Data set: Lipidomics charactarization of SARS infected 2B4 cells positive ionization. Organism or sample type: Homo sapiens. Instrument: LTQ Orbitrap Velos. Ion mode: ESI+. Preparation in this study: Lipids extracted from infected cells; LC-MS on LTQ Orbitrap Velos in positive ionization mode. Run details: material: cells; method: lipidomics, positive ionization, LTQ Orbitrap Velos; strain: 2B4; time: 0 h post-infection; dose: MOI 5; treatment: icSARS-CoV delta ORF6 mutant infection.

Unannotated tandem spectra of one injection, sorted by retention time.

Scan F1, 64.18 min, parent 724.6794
(724.6841, 26)
(707.6719, 193)
(706.7098, 827)
(689.6870, 245)
(688.7596, 54)
(681.5493, 78)
(666.5425, 38)
(600.5613, 106)
(583.6318, 21)
(425.3900, 187)
(364.2432, 999)
(361.2524, 311)
(339.2748, 124)

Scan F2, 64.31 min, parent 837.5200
(820.3187, 140)
(778.6439, 101)
(777.6945, 28)
(652.5850, 162)
(651.5569, 45)
(565.5745, 20)
(537.6238, 21)
(463.4636, 999)
(445.4763, 535)
(339.9763, 105)
(184.0351, 31)

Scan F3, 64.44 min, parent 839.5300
(822.5173, 291)
(821.6844, 146)
(820.8997, 72)
(780.6405, 93)
(779.7182, 93)
(676.7404, 35)
(659.7719, 37)
(658.6779, 55)
(654.5909, 219)
(653.6609, 39)
(579.6105, 22)
(566.5822, 39)
(565.6567, 70)
(564.6097, 31)
(551.6278, 62)
(465.4874, 999)
(464.4833, 906)
(463.4726, 931)
(447.4730, 476)
(446.4877, 470)
(445.4637, 518)
(347.3440, 23)
(341.9648, 65)
(341.0654, 38)
(339.9751, 145)
(293.3246, 20)
(184.0207, 39)

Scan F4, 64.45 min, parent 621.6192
(604.6293, 120)
(603.6273, 268)
(565.3898, 39)
(393.4843, 158)
(375.4595, 94)
(365.3338, 999)
(347.3546, 694)
(309.3152, 576)
(297.2340, 631)
(281.2511, 48)
(269.2695, 64)
(267.3155, 107)
(257.2365, 114)
(253.2196, 269)
(239.1826, 586)
(235.2646, 38)
(225.1897, 443)
(221.1918, 56)
(211.1819, 396)
(197.1665, 322)
(193.2132, 51)
(183.1459, 358)
(169.0987, 295)
(155.1096, 354)
(141.0883, 306)
(137.1063, 38)
(127.0747, 120)
(113.0609, 102)

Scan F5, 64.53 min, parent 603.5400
(594.7256, 47)
(585.5062, 218)
(547.5862, 62)
(529.6208, 237)
(347.3087, 37)
(341.2818, 469)
(339.3588, 126)
(321.2157, 220)
(319.3010, 173)
(313.2924, 50)
(303.3135, 32)
(291.2573, 37)
(269.2388, 33)
(267.2818, 46)
(266.2087, 74)
(265.2225, 999)
(263.2434, 181)
(247.1911, 225)
(245.2226, 41)
(197.1080, 92)
(191.1847, 40)
(177.1000, 35)
(175.1579, 42)
(165.1391, 56)
(163.1019, 99)
(151.0709, 52)
(149.0510, 73)
(135.0606, 109)

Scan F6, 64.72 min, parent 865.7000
(865.6950, 706)
(834.6787, 37)
(682.6522, 41)
(289.0851, 38)
(237.1137, 29)
(215.1801, 21)
(203.1776, 22)
(199.0858, 77)
(198.0838, 401)
(197.0805, 999)
(184.0730, 27)
(163.1468, 34)
(149.1321, 33)
(135.1161, 27)
(123.1167, 32)
(121.1013, 27)
(109.1010, 54)
(95.0853, 45)

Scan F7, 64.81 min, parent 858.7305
(841.7507, 123)
(840.7761, 61)
(828.8228, 26)
(799.5861, 50)
(771.6254, 50)
(717.7473, 270)
(696.7413, 28)
(674.5664, 29)
(673.5978, 65)
(601.5236, 24)
(599.5258, 80)
(594.5649, 23)
(587.4493, 24)
(577.6757, 64)
(561.5344, 41)
(282.9905, 175)
(185.0151, 44)
(184.0233, 999)

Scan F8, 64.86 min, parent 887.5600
(627.5342, 35)
(605.5484, 174)
(283.0185, 999)
(265.0084, 34)
(185.0770, 37)
(184.0730, 340)

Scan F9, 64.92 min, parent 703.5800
(685.5704, 180)
(365.2594, 105)
(364.2419, 119)
(340.3418, 38)
(339.2777, 23)
(183.9927, 999)

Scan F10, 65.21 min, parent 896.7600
(880.5714, 29)
(879.7726, 995)
(878.8722, 22)
(861.8062, 70)
(651.5698, 93)
(650.5597, 54)
(625.5391, 95)
(624.5627, 38)
(623.5524, 84)
(622.5370, 48)
(601.5610, 46)
(599.5313, 252)
(597.5098, 139)
(596.5110, 53)
(575.5457, 21)
(573.5258, 25)
(551.5154, 899)
(550.5298, 999)
(549.5261, 371)
(313.2203, 26)
(312.2104, 53)
(311.2195, 51)
(294.2086, 26)
(293.1656, 26)

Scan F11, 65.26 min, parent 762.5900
(744.7237, 22)
(621.5726, 33)
(577.5522, 449)
(185.9972, 87)
(185.0149, 204)
(184.0174, 999)

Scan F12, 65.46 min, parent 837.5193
(820.5215, 117)
(819.6031, 70)
(781.6858, 57)
(780.7707, 38)
(778.6424, 718)
(777.6076, 200)
(654.6871, 40)
(652.5918, 860)
(651.5997, 100)
(583.5663, 67)
(581.5019, 43)
(578.5067, 60)
(577.5663, 70)
(566.6338, 66)
(565.5544, 91)
(564.5403, 123)
(563.5300, 87)
(555.4798, 50)
(552.6425, 58)
(551.6454, 61)
(550.6069, 83)
(549.5913, 70)
(538.6667, 42)
(537.5588, 73)
(463.4604, 999)
(445.4474, 526)
(340.0345, 107)
(184.0315, 121)

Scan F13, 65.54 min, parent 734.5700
(719.5212, 45)
(717.6228, 121)
(716.6544, 83)
(701.6085, 173)
(593.5772, 30)
(463.3134, 98)
(406.3741, 26)
(184.9682, 40)
(184.0226, 999)

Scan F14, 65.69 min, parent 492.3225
(483.4572, 51)
(475.3289, 999)
(474.6884, 352)
(473.7859, 77)
(436.3369, 235)
(435.2876, 40)
(432.3485, 21)
(419.3116, 32)

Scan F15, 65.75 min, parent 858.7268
(841.7750, 958)
(840.8234, 41)
(823.7563, 166)
(771.6453, 64)
(717.7087, 159)
(673.6503, 73)
(613.5996, 147)
(603.6074, 95)
(601.5568, 169)
(599.6228, 177)
(594.6069, 29)
(589.5735, 81)
(587.5609, 346)
(585.5221, 204)
(577.5571, 98)
(575.5098, 90)
(573.5219, 299)
(563.5528, 107)
(561.5210, 306)
(559.4813, 318)
(549.5144, 625)
(547.5136, 43)
(535.5386, 118)
(521.5120, 32)
(311.1950, 27)
(282.9901, 171)
(184.9637, 41)
(184.0078, 999)

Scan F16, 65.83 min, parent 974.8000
(957.8434, 999)
(957.1545, 67)
(939.8077, 86)
(701.5547, 129)
(700.6470, 76)
(699.6810, 24)
(675.6605, 81)
(674.6146, 38)
(673.5759, 25)
(655.6863, 23)
(653.5832, 97)
(652.6218, 89)
(651.6378, 92)
(650.6638, 35)
(649.6099, 23)
(629.5796, 271)
(628.5670, 268)
(627.5792, 352)
(626.5582, 247)
(625.5391, 85)
(370.3392, 20)
(314.2342, 36)
(313.3069, 28)

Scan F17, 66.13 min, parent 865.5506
(848.4367, 114)
(806.7472, 24)
(491.5287, 999)
(473.4991, 615)
(339.9798, 102)

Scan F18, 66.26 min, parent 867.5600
(850.5745, 257)
(849.9191, 130)
(848.8358, 23)
(808.6591, 62)
(807.6502, 64)
(782.6305, 292)
(607.5845, 33)
(510.2364, 20)
(493.5311, 999)
(492.5463, 567)
(491.5208, 775)
(475.5231, 599)
(474.5239, 326)
(473.5069, 521)
(377.4311, 29)
(341.9684, 96)
(341.0871, 58)
(339.9732, 95)

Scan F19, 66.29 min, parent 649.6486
(632.5801, 160)
(631.6486, 275)
(630.9484, 135)
(619.7418, 57)
(593.4831, 82)
(393.3643, 999)
(375.4554, 782)
(369.3308, 69)
(367.3250, 51)
(339.3855, 54)
(337.2805, 628)
(319.3902, 50)
(297.2356, 504)
(295.2811, 136)
(281.2964, 161)
(267.2551, 284)
(257.2286, 95)
(253.1875, 355)
(239.2039, 561)
(225.1637, 373)
(211.1389, 285)
(197.2327, 330)
(184.0928, 44)
(183.0876, 385)
(169.1029, 333)
(155.0765, 300)
(141.0608, 164)
(127.1557, 110)

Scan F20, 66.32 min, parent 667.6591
(659.1083, 339)
(650.6529, 194)
(649.7091, 999)
(632.6180, 75)
(631.6373, 144)
(623.0050, 100)
(611.4770, 239)
(610.7361, 116)
(606.8306, 58)
(584.8169, 74)
(578.4919, 58)
(555.6159, 96)
(552.7240, 70)
(551.3557, 62)
(544.6432, 160)
(543.6086, 777)
(542.6768, 59)
(493.1856, 60)
(411.3290, 77)
(358.4114, 59)
(313.3232, 100)
(311.3161, 147)
(310.2283, 144)
(309.2601, 203)
(284.3037, 163)
(283.3300, 240)
(251.7527, 66)
(221.1350, 72)

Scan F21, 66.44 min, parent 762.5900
(745.4547, 34)
(744.4907, 33)
(621.6605, 39)
(577.5576, 458)
(378.3347, 27)
(186.0285, 99)
(184.9791, 252)
(184.0001, 999)

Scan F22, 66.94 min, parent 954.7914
(930.4736, 93)
(844.3421, 108)
(831.0158, 109)
(674.5199, 98)
(672.5018, 999)
(671.4998, 516)
(670.4897, 131)
(650.5226, 263)
(626.5201, 435)
(625.5150, 267)
(604.5353, 496)
(603.5363, 306)
(587.4892, 110)
(583.1017, 87)
(555.5104, 104)
(496.4243, 107)
(492.5881, 90)
(363.0752, 95)
(358.3003, 86)
(352.2322, 142)
(351.2282, 313)
(331.7684, 93)
(291.6862, 87)
(273.8988, 89)
(265.2556, 104)
(171.0886, 90)
(113.0809, 89)
(95.0854, 137)

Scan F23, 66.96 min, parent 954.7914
(938.6952, 27)
(937.7684, 584)
(698.6250, 54)
(697.5571, 323)
(674.4893, 40)
(673.5567, 215)
(672.5400, 999)
(671.5560, 398)
(670.5701, 161)
(669.5309, 31)
(655.7852, 51)
(654.7469, 44)
(653.6386, 30)
(650.6834, 84)
(649.7941, 53)
(648.5745, 35)
(646.6266, 42)
(626.5631, 742)
(625.5558, 432)
(624.5641, 28)
(623.6425, 34)
(609.5596, 595)
(607.6577, 41)
(606.7397, 29)
(605.6394, 28)
(604.6508, 73)
(603.6716, 44)
(351.3182, 88)

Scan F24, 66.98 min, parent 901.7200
(901.7240, 999)
(673.5142, 19)
(645.4848, 370)
(623.5022, 140)
(617.4546, 32)
(595.4791, 11)
(573.4846, 130)
(551.5024, 205)
(351.2292, 132)
(239.2365, 19)
(185.0766, 32)
(184.0731, 325)
(137.1318, 8)
(131.0860, 9)
(123.1169, 13)
(109.1010, 17)
(97.1008, 12)
(95.0854, 31)
(91.0540, 8)

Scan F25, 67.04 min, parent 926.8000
(910.4113, 25)
(909.8097, 999)
(908.7362, 30)
(891.9092, 67)
(671.6412, 21)
(655.6213, 40)
(654.6229, 29)
(653.5801, 118)
(652.5758, 85)
(645.5326, 28)
(627.5699, 197)
(626.5685, 140)
(625.5392, 50)
(605.5703, 179)
(604.5846, 155)
(603.6770, 59)
(599.5283, 37)
(581.5493, 21)
(580.5634, 48)
(579.5546, 149)
(578.5690, 103)
(577.5402, 81)
(576.5421, 52)
(313.2199, 21)

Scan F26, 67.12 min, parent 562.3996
(553.9282, 207)
(546.0656, 93)
(545.4577, 289)
(544.5351, 999)
(534.8991, 219)
(526.4722, 161)
(506.4262, 129)
(488.5036, 367)
(480.4395, 138)
(456.4174, 96)
(419.2515, 115)
(341.2719, 124)
(326.3094, 210)
(325.2737, 241)
(320.3406, 128)
(312.3424, 122)
(303.2689, 120)
(300.2300, 104)
(281.2009, 97)
(280.2956, 121)
(256.1709, 131)
(255.2653, 254)
(252.2015, 123)
(238.1693, 373)
(228.2804, 94)
(225.2050, 96)
(153.1716, 103)
(149.1609, 102)

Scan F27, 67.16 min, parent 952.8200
(936.8903, 22)
(935.8558, 999)
(917.8930, 54)
(653.5912, 373)
(652.5783, 285)
(651.5995, 70)
(605.5792, 235)
(604.5748, 224)
(603.5737, 82)

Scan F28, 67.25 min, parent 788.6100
(771.5748, 33)
(770.5582, 55)
(745.5352, 23)
(729.6199, 47)
(647.6074, 51)
(603.5888, 571)
(524.5287, 22)
(184.9036, 59)
(184.0305, 999)

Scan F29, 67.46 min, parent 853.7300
(626.5588, 128)
(625.5435, 317)
(603.6338, 42)
(600.5304, 168)
(599.5150, 463)
(598.5278, 168)
(597.5214, 418)
(580.5583, 22)
(579.6221, 21)
(578.6672, 28)
(577.5437, 56)
(575.5231, 40)
(572.4903, 367)
(571.4881, 999)
(552.6104, 30)
(551.5002, 21)
(550.5115, 57)
(549.4938, 119)

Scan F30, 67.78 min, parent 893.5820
(876.5858, 89)
(875.8493, 34)
(637.7044, 26)
(636.6915, 25)
(608.6707, 21)
(519.5466, 999)
(501.5569, 697)
(339.9771, 103)

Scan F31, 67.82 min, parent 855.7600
(769.4734, 131)
(600.5031, 317)
(599.4897, 384)
(598.4894, 999)
(597.4845, 271)
(588.5688, 111)
(578.5165, 286)
(577.5116, 355)
(576.5061, 412)
(575.4981, 262)
(574.4932, 139)
(573.4818, 220)
(572.4693, 493)
(571.4732, 275)
(552.4926, 219)
(551.4920, 271)
(550.4874, 312)
(538.9447, 96)
(354.8911, 100)
(337.3062, 100)
(268.9617, 123)
(265.2576, 107)
(185.0759, 133)
(184.0731, 810)
(163.8760, 118)
(116.0227, 105)
(105.0201, 83)
(91.0240, 110)

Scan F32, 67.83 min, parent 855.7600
(838.8026, 529)
(837.7202, 41)
(797.5422, 32)
(796.7648, 69)
(627.6429, 40)
(626.6289, 84)
(625.6015, 33)
(610.6247, 132)
(609.5555, 48)
(601.5722, 119)
(600.5438, 338)
(599.5237, 384)
(598.5154, 999)
(597.5425, 463)
(596.5032, 44)
(578.6242, 34)
(576.5743, 84)
(575.5276, 51)
(574.5817, 190)
(573.4966, 203)
(572.4969, 377)
(571.4893, 195)
(570.4545, 63)
(551.6334, 54)
(550.6375, 35)
(510.5270, 792)
(509.5089, 557)
(311.2733, 39)

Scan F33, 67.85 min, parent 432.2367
(423.9279, 33)
(415.2462, 999)
(414.3076, 294)
(413.4184, 40)
(402.2676, 21)
(400.1480, 24)
(396.2395, 27)
(344.0234, 87)
(343.1101, 25)
(341.9756, 42)
(326.3515, 26)
(322.9774, 294)
(321.9984, 48)
(320.8880, 311)
(319.9276, 51)
(319.1201, 39)
(312.3050, 103)
(311.1663, 40)
(305.3365, 20)
(296.1352, 27)
(287.3517, 20)
(245.2525, 22)
(210.9571, 23)
(153.9574, 21)

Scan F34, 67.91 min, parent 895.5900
(878.6429, 215)
(877.7327, 157)
(836.7986, 31)
(835.7244, 57)
(810.6706, 65)
(639.6067, 70)
(637.6661, 33)
(635.5938, 103)
(626.5541, 90)
(625.5201, 70)
(624.6805, 30)
(613.5673, 99)
(612.5376, 188)
(611.5388, 113)
(565.5812, 50)
(550.4864, 50)
(549.4826, 52)
(521.5537, 999)
(520.5566, 479)
(519.5593, 669)
(503.5366, 544)
(502.5621, 342)
(501.5565, 438)
(342.0368, 53)
(341.0469, 61)
(339.9941, 104)
(313.3056, 38)
(283.1255, 30)

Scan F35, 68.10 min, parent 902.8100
(885.8731, 999)
(867.8759, 175)
(631.6384, 32)
(630.5952, 20)
(629.6216, 193)
(628.6105, 134)
(627.6411, 36)
(607.6467, 24)
(606.6864, 23)
(605.6113, 97)
(604.5977, 73)
(603.6035, 298)
(602.6039, 219)
(601.5939, 112)
(600.5563, 53)
(579.5928, 177)
(578.6014, 194)
(577.5809, 93)

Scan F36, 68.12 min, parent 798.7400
(581.6107, 38)
(580.5948, 20)
(554.1505, 30)
(553.5423, 651)
(552.5537, 509)
(551.5665, 126)
(526.1152, 39)
(525.5085, 999)
(524.5314, 917)
(523.5334, 280)
(497.4936, 63)
(496.4850, 66)
(495.5048, 23)
(460.3547, 30)
(459.2307, 31)

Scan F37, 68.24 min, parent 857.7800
(840.7928, 999)
(839.8277, 110)
(612.5685, 220)
(611.5706, 79)
(601.5388, 123)
(600.5503, 45)
(599.5130, 27)
(598.5221, 84)
(597.5328, 32)
(573.5670, 28)
(551.5544, 44)
(536.5237, 37)
(535.5109, 23)
(510.5172, 452)
(509.5074, 279)
(313.2126, 26)
(184.0062, 40)

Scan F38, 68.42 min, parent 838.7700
(821.8094, 186)
(820.7831, 27)
(779.6760, 23)
(653.5845, 132)
(593.5824, 181)
(592.5813, 135)
(591.6209, 32)
(579.5631, 304)
(578.5803, 262)
(577.5734, 76)
(567.5654, 95)
(566.5619, 100)
(565.5587, 999)
(564.5583, 815)
(563.5657, 246)
(553.5429, 367)
(552.5580, 355)
(551.5467, 256)
(550.5327, 138)
(549.5329, 47)
(539.5284, 375)
(538.5302, 388)
(537.5483, 202)
(536.5369, 68)
(535.5182, 24)
(525.5214, 54)
(524.5217, 52)
(523.5400, 25)

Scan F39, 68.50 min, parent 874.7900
(874.7836, 66)
(858.4520, 31)
(857.7928, 931)
(839.8017, 258)
(629.5786, 65)
(605.5961, 624)
(603.5635, 319)
(602.1561, 40)
(601.5352, 999)
(579.5757, 378)
(577.5622, 496)
(575.5270, 731)
(573.5311, 482)
(551.5377, 677)
(549.5175, 31)
(313.2482, 43)
(289.2047, 41)
(261.1874, 29)

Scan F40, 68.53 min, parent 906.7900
(889.8553, 261)
(888.8225, 37)
(847.8586, 36)
(678.7239, 81)
(651.5654, 39)
(650.5660, 999)
(649.5669, 588)
(647.5381, 53)
(628.6131, 108)
(627.5907, 36)
(626.6964, 47)
(625.5475, 270)
(624.7129, 169)
(623.6465, 149)
(622.5397, 107)
(621.5472, 65)
(607.5829, 361)
(606.5560, 587)
(605.5818, 412)
(604.5595, 187)
(603.6555, 44)
(600.5845, 78)
(599.6814, 70)
(576.5709, 35)
(574.5241, 262)
(573.5757, 220)
(552.5648, 53)
(283.1256, 35)

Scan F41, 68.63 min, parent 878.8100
(861.7986, 274)
(633.6226, 24)
(606.6033, 20)
(605.5725, 449)
(604.5807, 340)
(603.5645, 88)
(579.5532, 999)
(578.5654, 896)
(577.6022, 291)
(551.5352, 36)
(550.5508, 36)

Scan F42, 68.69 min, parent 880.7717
(863.8507, 164)
(821.7731, 30)
(625.5685, 466)
(624.5107, 25)
(623.5482, 579)
(607.6071, 157)
(606.6046, 178)
(605.5961, 114)
(604.6051, 41)
(603.6757, 56)
(599.5524, 999)
(597.5584, 23)
(595.5012, 54)
(581.5856, 259)
(580.5826, 452)
(579.5912, 400)
(578.5906, 138)
(577.5720, 146)
(571.5806, 26)
(550.5751, 37)
(549.6439, 27)
(240.2737, 31)

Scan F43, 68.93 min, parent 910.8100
(910.8094, 785)
(893.7283, 130)
(892.7512, 295)
(668.6800, 44)
(654.5978, 378)
(653.5796, 145)
(651.5328, 66)
(650.5607, 999)
(649.5677, 158)
(628.5583, 285)
(627.5284, 172)
(626.5681, 495)
(625.5299, 233)
(606.6624, 35)
(605.6589, 38)
(580.5710, 445)
(579.5545, 280)
(565.5916, 48)
(564.5798, 61)
(552.5647, 29)
(370.2635, 50)
(369.2581, 60)
(341.3593, 35)
(314.2091, 98)
(313.2402, 169)
(295.2289, 25)
(287.0504, 26)
(282.9432, 166)

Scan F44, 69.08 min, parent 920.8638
(920.8715, 999)
(903.7804, 148)
(902.8535, 118)
(864.8921, 41)
(860.8558, 62)
(664.6677, 358)
(661.6197, 40)
(654.7753, 57)
(652.6504, 96)
(651.6450, 99)
(650.7381, 72)
(649.5970, 62)
(641.0734, 38)
(639.6033, 45)
(638.5764, 359)
(637.6470, 150)
(636.6138, 347)
(621.7189, 50)
(610.6094, 35)
(605.6946, 51)
(590.6976, 348)
(589.7547, 187)
(588.6683, 35)
(575.6487, 63)
(314.2345, 40)
(313.3088, 106)
(311.3500, 184)
(283.2686, 85)

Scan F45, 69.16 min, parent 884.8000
(867.8491, 999)
(867.1370, 70)
(639.6804, 27)
(629.6537, 28)
(628.6650, 69)
(627.5685, 280)
(626.5729, 190)
(625.6255, 127)
(624.5683, 53)
(613.6682, 44)
(611.6406, 141)
(610.5256, 101)
(603.6427, 41)
(602.6146, 67)
(601.6308, 201)
(600.5200, 137)
(599.5486, 79)
(598.6276, 22)
(580.5878, 26)
(579.6964, 27)
(563.5482, 44)
(539.5685, 564)
(538.5460, 738)
(537.5359, 287)
(535.6177, 101)
(312.2400, 29)
(283.0246, 43)
(184.0714, 20)

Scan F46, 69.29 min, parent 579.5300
(561.4935, 57)
(505.5362, 69)
(504.5515, 93)
(341.3401, 49)
(323.3314, 90)
(322.2899, 117)
(321.3539, 68)
(315.2276, 54)
(314.2849, 119)
(313.2603, 79)
(267.2296, 723)
(266.2404, 518)
(265.2174, 354)
(249.2032, 169)
(248.2116, 133)
(247.2132, 65)
(241.2077, 75)
(240.2393, 242)
(239.2115, 999)
(238.1855, 58)
(221.2018, 102)
(165.1161, 92)
(151.0984, 116)
(149.1095, 58)
(137.0778, 163)
(135.1192, 56)
(125.0966, 54)
(123.0740, 141)

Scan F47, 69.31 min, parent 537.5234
(529.0975, 34)
(528.3501, 33)
(521.1567, 354)
(520.1896, 999)
(519.3265, 317)
(505.2539, 93)
(504.1221, 358)
(309.3335, 79)
(299.3542, 59)
(298.2523, 41)
(297.2386, 178)
(285.3173, 60)
(282.1080, 132)
(281.2140, 638)
(257.1757, 42)
(253.2935, 38)
(239.2343, 157)
(225.2079, 295)
(193.1990, 31)
(183.1708, 35)
(179.1819, 34)
(155.1864, 129)
(151.1678, 36)
(141.1495, 86)
(127.0979, 58)
(123.1396, 63)
(113.0407, 44)
(99.1052, 38)

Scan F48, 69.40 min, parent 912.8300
(895.8193, 737)
(894.8380, 934)
(800.8051, 63)
(674.7125, 73)
(657.5739, 66)
(656.6619, 382)
(655.6277, 92)
(652.5619, 895)
(651.6904, 113)
(632.7276, 65)
(631.6355, 163)
(630.5956, 401)
(629.5782, 220)
(628.5709, 999)
(627.5613, 402)
(606.6962, 87)
(605.5563, 145)
(591.6548, 96)
(585.5795, 88)
(581.5421, 83)
(565.6290, 167)
(564.6371, 101)
(563.5823, 84)
(554.5771, 133)
(345.2311, 58)
(289.1365, 91)
(283.9768, 105)
(282.9389, 345)

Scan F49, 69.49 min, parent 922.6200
(905.7578, 323)
(904.6061, 104)
(863.7859, 36)
(837.7238, 44)
(667.5294, 34)
(666.6744, 32)
(654.6459, 74)
(653.5447, 56)
(651.6394, 33)
(649.6074, 83)
(641.4279, 33)
(640.5819, 590)
(639.5668, 543)
(638.7766, 35)
(626.5872, 211)
(625.5555, 227)
(623.5096, 71)
(612.5928, 80)
(611.6512, 46)
(603.6479, 42)
(577.6616, 336)
(575.6419, 41)
(548.5911, 999)
(547.6526, 230)
(530.5861, 692)
(529.5811, 168)
(341.0990, 30)
(339.9913, 151)

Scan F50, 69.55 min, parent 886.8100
(869.8680, 999)
(868.9818, 94)
(631.5286, 21)
(630.6827, 34)
(629.6073, 44)
(628.5629, 21)
(627.5674, 76)
(626.5508, 50)
(613.5798, 108)
(612.6038, 86)
(611.5898, 29)
(605.5844, 28)
(604.6334, 25)
(602.5757, 51)
(601.5662, 30)
(589.7145, 22)
(587.5701, 28)
(565.6542, 23)
(564.6624, 24)
(539.5775, 216)
(538.5551, 230)
(537.6192, 94)
(282.9676, 66)

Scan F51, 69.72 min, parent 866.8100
(866.8199, 259)
(849.7982, 223)
(621.5984, 32)
(607.6135, 137)
(606.6092, 91)
(605.6076, 23)
(595.6255, 23)
(593.5767, 999)
(592.5863, 788)
(591.5637, 216)
(581.5795, 141)
(580.5674, 123)
(579.5737, 618)
(578.5666, 470)
(577.5667, 135)
(567.5541, 539)
(566.5680, 505)
(565.5611, 445)
(564.5550, 275)
(563.5292, 87)
(553.5296, 237)
(552.5591, 237)
(551.5122, 86)
(539.5806, 20)
(538.5217, 37)
(537.4938, 26)
